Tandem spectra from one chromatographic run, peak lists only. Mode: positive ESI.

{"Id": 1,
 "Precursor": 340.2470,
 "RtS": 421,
 "mzs": [57.0739, 102.1271, 113.1288, 158.9979, 211.0929, 211.1042, 340.2475],
 "intensities": [20, 5, 5, 20, 90, 38, 100]}

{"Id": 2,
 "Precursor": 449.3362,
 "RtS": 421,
 "mzs": [59.0631, 407.3791, 449.3339],
 "intensities": [72, 24, 100]}

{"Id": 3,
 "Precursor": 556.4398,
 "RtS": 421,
 "mzs": [84.0829, 89.0628, 133.0857, 265.1581, 265.2467, 267.2698, 371.2295, 521.4502, 539.4166, 539.5009, 539.5380],
 "intensities": [8, 6, 16, 10, 53, 10, 100, 28, 7, 82, 21]}

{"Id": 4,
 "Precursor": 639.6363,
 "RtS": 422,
 "mzs": [59.0615, 88.1131, 252.2744, 264.2686, 282.2753, 516.4897, 516.5186, 534.5251, 540.5334, 552.5370, 639.6358],
 "intensities": [1, 37, 1, 8, 1, 1, 2, 17, 3, 9, 100]}

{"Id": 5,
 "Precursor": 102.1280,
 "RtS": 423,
 "mzs": [53.0049, 58.0670, 60.0474, 60.0841, 72.0850, 74.0982, 102.1295],
 "intensities": [1, 2, 28, 26, 1, 1, 100]}

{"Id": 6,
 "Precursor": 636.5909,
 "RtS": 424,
 "mzs": [283.2585, 283.2721, 309.2831, 517.5104, 535.5179, 537.5371, 563.4558, 588.4950, 636.5861],
 "intensities": [12, 5, 12, 6, 29, 5, 2, 4, 100]}

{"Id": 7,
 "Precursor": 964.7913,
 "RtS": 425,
 "mzs": [413.2656, 574.5135, 688.5328, 689.0362, 870.7139, 964.7900],
 "intensities": [16, 100, 2, 2, 1, 52]}

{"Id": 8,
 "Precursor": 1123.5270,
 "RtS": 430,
 "mzs": [545.5099, 571.4477, 571.5097, 572.0052, 572.4999, 574.5096, 574.5377, 575.5002, 575.5230, 575.5587, 742.5595, 745.5961, 760.5933, 768.5598, 784.5981, 786.5801, 834.5821, 847.2589, 847.2878, 847.5522, 847.7706, 1123.5245],
 "intensities": [23, 20, 52, 12, 16, 17, 10, 20, 16, 13, 9, 18, 9, 9, 9, 9, 14, 24, 19, 29, 100, 64]}

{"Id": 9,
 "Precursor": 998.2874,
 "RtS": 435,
 "mzs": [223.0678, 267.0051, 281.0515, 341.0173, 355.0695, 355.0905, 371.1015, 371.1223, 415.0348, 429.0748, 429.0910, 445.1025, 445.1216, 503.0999, 503.1176, 608.5202, 720.5478, 763.6017, 963.2415, 963.2743, 998.2858],
 "intensities": [1, 3, 5, 6, 17, 1, 13, 1, 6, 5, 9, 4, 13, 1, 5, 2, 2, 2, 5, 1, 100]}

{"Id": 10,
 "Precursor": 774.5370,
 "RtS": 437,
 "mzs": [124.9950, 146.9763, 164.0093, 184.0731, 185.0734, 463.2287, 492.3427, 633.5192, 651.5526, 725.4907, 731.4832, 731.5102, 762.5928, 762.6130, 763.5819, 763.6133, 774.5393],
 "intensities": [1, 1, 1, 14, 1, 1, 2, 9, 5, 3, 13, 5, 5, 3, 4, 7, 100]}

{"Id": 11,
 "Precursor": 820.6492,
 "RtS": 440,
 "mzs": [184.0724, 760.5033, 762.5976, 820.6477],
 "intensities": [15, 1, 100, 27]}

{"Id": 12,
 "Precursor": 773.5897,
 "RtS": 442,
 "mzs": [184.0729, 185.0746, 186.0759, 492.3411, 579.5396, 601.4962, 601.5169, 605.5483, 632.5754, 725.4982, 762.5977, 763.5834, 763.6232, 771.1528],
 "intensities": [77, 8, 3, 8, 5, 4, 6, 9, 5, 9, 100, 6, 2, 3]}

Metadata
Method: QTOF positive mode
Run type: pooled QC
Dataset: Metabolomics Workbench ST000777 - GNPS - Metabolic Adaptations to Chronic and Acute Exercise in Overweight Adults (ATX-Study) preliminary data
